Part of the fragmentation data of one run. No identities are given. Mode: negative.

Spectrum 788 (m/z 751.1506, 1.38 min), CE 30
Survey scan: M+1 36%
375.0696 ... 100

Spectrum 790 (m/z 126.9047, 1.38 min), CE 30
126.9056 ... 100

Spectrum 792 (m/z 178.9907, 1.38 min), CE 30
135.0441 ... 100

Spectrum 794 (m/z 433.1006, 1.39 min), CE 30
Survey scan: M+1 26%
168.0051 ... 100

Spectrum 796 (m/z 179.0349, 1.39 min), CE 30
134.0355 ... 100

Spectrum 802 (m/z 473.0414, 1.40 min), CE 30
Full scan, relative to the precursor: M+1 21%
191.0577 ... 100
375.0702 ... 59
179.0347 ... 48
201.0189 ... 21
135.0482 ... 12

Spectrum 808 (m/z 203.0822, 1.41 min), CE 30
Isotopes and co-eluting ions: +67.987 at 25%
116.0491 ... 100

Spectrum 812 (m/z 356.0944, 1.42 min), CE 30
136.0491 ... 100
135.0448 ... 89
194.0631 ... 86
193.0613 ... 82
192.0581 ... 77

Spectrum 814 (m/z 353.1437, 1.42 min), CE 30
191.0559 ... 100
135.0448 ... 91
179.0347 ... 37
134.0370 ... 11
161.0243 ... 5
173.0453 ... 4
127.0401 ... 4
111.0445 ... 3

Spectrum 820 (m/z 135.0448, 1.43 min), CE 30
135.0434 ... 100

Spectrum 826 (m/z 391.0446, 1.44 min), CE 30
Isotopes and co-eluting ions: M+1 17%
216.9894 ... 100
173.0009 ... 55
262.9640 ... 35
179.0375 ... 24

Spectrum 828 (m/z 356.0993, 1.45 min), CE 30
135.0455 ... 100
193.0606 ... 85
136.0460 ... 77
191.0580 ... 56
194.0637 ... 56

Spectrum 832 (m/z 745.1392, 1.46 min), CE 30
375.0691 ... 100
391.0446 ... 71
353.0866 ... 15

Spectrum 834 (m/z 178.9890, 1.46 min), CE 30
135.0463 ... 100

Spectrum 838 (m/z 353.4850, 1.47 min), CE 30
191.0560 ... 100
135.0449 ... 91
179.0352 ... 32
134.0370 ... 10
192.0595 ... 8
136.0482 ... 7
127.0411 ... 3
161.0232 ... 3
111.0455 ... 3
107.0499 ... 2
135.0140 ... 2
180.0393 ... 2

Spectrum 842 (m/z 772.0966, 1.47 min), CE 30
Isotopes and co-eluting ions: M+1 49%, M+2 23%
402.0064 ... 100
710.1001 ... 84
462.0262 ... 31
582.0497 ... 22
772.0997 ... 18
548.0597 ... 15
536.0446 ... 11

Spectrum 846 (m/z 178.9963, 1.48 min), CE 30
134.0369 ... 100

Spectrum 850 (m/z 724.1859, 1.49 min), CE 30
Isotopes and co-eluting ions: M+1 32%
353.0888 ... 100
354.0914 ... 75
191.0564 ... 70
179.0358 ... 27

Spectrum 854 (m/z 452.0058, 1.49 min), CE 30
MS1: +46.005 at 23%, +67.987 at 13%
191.0555 ... 100
275.9730 ... 77

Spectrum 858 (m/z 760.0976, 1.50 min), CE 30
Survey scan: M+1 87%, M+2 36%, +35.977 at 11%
407.0083 ... 100
553.0642 ... 48
408.0110 ... 48
405.9988 ... 44
364.0256 ... 40
425.0175 ... 36
362.0119 ... 26
570.0428 ... 14

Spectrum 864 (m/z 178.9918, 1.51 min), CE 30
134.0387 ... 100
135.0463 ... 76

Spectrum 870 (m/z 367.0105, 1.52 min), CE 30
153.0163 ... 100
212.9856 ... 96
212.5132 ... 81

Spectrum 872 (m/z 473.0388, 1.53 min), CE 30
191.0556 ... 100
135.0457 ... 57
179.0358 ... 53
375.0647 ... 28

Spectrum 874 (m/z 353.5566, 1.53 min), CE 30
191.0561 ... 100
135.0448 ... 85
192.0593 ... 38
136.0481 ... 38
179.0345 ... 21
180.0384 ... 16
134.0365 ... 13
162.0269 ... 4
155.0324 ... 4
161.0230 ... 3
127.0396 ... 3
111.0439 ... 2

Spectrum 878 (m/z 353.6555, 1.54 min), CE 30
191.0559 ... 100
192.0592 ... 82
135.0443 ... 79
136.0482 ... 63
180.0385 ... 36
179.0350 ... 28
134.0373 ... 11
127.0400 ... 6
173.0447 ... 5
161.0252 ... 5
162.0269 ... 4
128.0420 ... 3
174.0495 ... 3
107.0530 ... 2
133.0295 ... 2

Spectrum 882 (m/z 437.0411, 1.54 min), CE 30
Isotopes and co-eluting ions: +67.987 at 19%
216.9887 ... 100
179.0353 ... 81
275.0220 ... 62
262.9873 ... 60
275.0070 ... 36
234.9956 ... 29

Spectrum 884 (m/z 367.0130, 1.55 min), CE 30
153.0188 ... 100
117.6815 ... 37

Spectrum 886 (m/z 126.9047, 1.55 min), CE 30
126.9057 ... 100

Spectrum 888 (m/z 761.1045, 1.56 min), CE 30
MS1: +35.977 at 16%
407.0071 ... 100
408.0154 ... 39
409.0579 ... 9
309.4977 ... 8

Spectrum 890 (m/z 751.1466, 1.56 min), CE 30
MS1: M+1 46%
375.0709 ... 100
536.5760 ... 5

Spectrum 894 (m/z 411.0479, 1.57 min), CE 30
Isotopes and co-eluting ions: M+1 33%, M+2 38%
201.0163 ... 100
375.0699 ... 87
179.0348 ... 58
135.0449 ... 12

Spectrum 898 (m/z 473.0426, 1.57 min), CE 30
191.0556 ... 100
179.0365 ... 82
375.0683 ... 43
402.1867 ... 15

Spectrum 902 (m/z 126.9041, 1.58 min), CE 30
126.9041 ... 100

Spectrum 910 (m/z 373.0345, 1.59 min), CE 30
163.0390 ... 100
149.0613 ... 93
163.6097 ... 71
258.5237 ... 68

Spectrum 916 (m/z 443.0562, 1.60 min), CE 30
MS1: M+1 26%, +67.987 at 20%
201.0167 ... 100
375.0724 ... 94
280.9556 ... 58
179.0337 ... 51
191.0542 ... 29

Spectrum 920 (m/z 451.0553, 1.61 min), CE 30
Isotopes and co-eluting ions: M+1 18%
191.0547 ... 100
179.0350 ... 63
118.9996 ... 35

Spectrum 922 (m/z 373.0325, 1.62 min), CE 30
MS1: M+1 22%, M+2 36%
149.0597 ... 100

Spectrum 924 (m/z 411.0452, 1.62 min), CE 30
201.0168 ... 100
375.0707 ... 93
179.0351 ... 63
135.0441 ... 26

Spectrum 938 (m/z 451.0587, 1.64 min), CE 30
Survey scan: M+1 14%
191.0550 ... 100

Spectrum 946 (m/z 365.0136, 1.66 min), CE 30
153.0190 ... 100
109.0294 ... 75
119.0500 ... 24
120.9959 ... 22
210.9922 ... 21

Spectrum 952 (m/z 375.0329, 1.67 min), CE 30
201.0165 ... 100
135.0448 ... 51
179.0347 ... 28
157.0272 ... 25
161.0259 ... 13
134.0345 ... 13
175.0380 ... 12
157.0434 ... 10

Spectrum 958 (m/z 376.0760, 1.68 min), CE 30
201.0148 ... 100
152.4450 ... 32

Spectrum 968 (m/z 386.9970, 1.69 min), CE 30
118.9421 ... 100

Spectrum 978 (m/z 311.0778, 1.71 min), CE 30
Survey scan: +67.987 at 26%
173.0443 ... 100

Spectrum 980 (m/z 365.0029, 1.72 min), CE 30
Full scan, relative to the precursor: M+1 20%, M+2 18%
120.9963 ... 100
119.0496 ... 92
153.0193 ... 71
109.0285 ... 59
210.9930 ... 56

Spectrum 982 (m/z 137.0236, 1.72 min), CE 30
108.0214 ... 100

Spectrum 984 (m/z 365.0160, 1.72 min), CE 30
109.0291 ... 100
153.0197 ... 90
119.0502 ... 83
210.9943 ... 80
120.9967 ... 78

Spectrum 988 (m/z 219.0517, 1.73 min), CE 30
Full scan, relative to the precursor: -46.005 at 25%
111.0107 ... 100
212.2010 ... 26

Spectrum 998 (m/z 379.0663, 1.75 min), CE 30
161.0239 ... 100

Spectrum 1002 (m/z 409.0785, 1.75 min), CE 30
161.0250 ... 100
179.0364 ... 33

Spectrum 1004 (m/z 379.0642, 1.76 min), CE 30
173.0446 ... 100
161.0241 ... 34

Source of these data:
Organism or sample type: Ipomoea batatas
MS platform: Shimadzu LCMS-9030
Run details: extract: 80% methanol; strain: Atacama; method: reversed-phase C18, negative mode, Shimadzu LCMS-9030 qTOF; material: leaves; chromatography: Reversed phase; Shim pack Velox C18 (100 x 2.1 mm, 2.7 um); sample source: leaves Biological Replication
Study: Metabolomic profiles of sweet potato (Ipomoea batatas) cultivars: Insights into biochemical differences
